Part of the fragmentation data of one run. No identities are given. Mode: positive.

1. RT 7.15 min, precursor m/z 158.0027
53.9390 6
56.0493 3
57.9346 4
58.0650 4
60.9863 9
70.0648 3
72.0806 5
74.9373 32
75.9351 22
78.9968 100
92.9479 13
92.9863 3
93.9458 11
95.0850 3
97.0074 60
106.9915 21
120.0238 3
125.0026 5

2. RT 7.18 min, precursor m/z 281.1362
115.8653 1
178.9976 15
197.0079 100
215.0180 1
223.0948 2
235.0603 47
253.0699 1

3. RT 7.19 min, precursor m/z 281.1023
178.9979 15
197.0083 100
215.0189 2
223.0941 2
235.0608 40
253.0712 1

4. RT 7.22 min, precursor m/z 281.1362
197.0081 100
215.0190 5
223.0943 15
235.0606 40

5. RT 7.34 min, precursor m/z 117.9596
58.0649 100
59.0727 64
76.9327 2

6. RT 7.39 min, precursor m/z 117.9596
58.0649 100
59.0727 62
76.9327 2

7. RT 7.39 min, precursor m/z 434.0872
103.0540 13
131.0490 100
153.0181 4
164.0348 3
192.0295 6
210.0400 15
220.0241 8
228.0298 11
246.0399 14
256.0247 10
260.0194 17
264.0142 8
274.0350 31
278.0305 14
284.0186 5
288.0128 3
312.0149 35
330.0249 61
332.0922 8
360.0865 5

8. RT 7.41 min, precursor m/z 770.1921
103.0544 10
131.0497 100
194.0464 7
270.0406 20
315.0147 22
316.0828 8
375.0884 21
401.0692 98
404.4932 7
405.0991 9
407.7973 9
711.7364 8

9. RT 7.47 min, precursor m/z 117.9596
58.0650 100
59.0728 64
76.9328 2

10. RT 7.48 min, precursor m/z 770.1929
103.0538 7
131.0487 88
241.0497 4
246.0390 11
248.0911 5
270.0396 16
271.0246 4
274.0717 5
315.0134 14
316.0810 13
333.0766 5
342.0603 7
357.0746 5
373.0706 12
375.0864 26
388.1045 4
400.1197 5
401.0654 100
405.0971 8
429.0980 4
460.1396 6
486.1185 11

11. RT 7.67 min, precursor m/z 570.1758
93.0269 5
110.8932 5
131.0499 35
135.0457 4
163.0399 100
261.0760 6
278.1057 7
287.0577 35
304.0841 11
305.0681 13
391.1214 32
408.1488 7

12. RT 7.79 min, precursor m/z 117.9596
58.0649 100
59.0728 61
59.9301 1
76.9327 2

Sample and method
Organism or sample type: Piper
Mass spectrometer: Orbitrap ID-X
Preparation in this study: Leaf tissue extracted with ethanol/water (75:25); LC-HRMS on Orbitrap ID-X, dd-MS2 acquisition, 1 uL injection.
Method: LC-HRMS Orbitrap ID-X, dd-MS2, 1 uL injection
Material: leaf
Extract: ethanol/water 75:25
Project: Piper Plants LC-HRMS Screening
Accession: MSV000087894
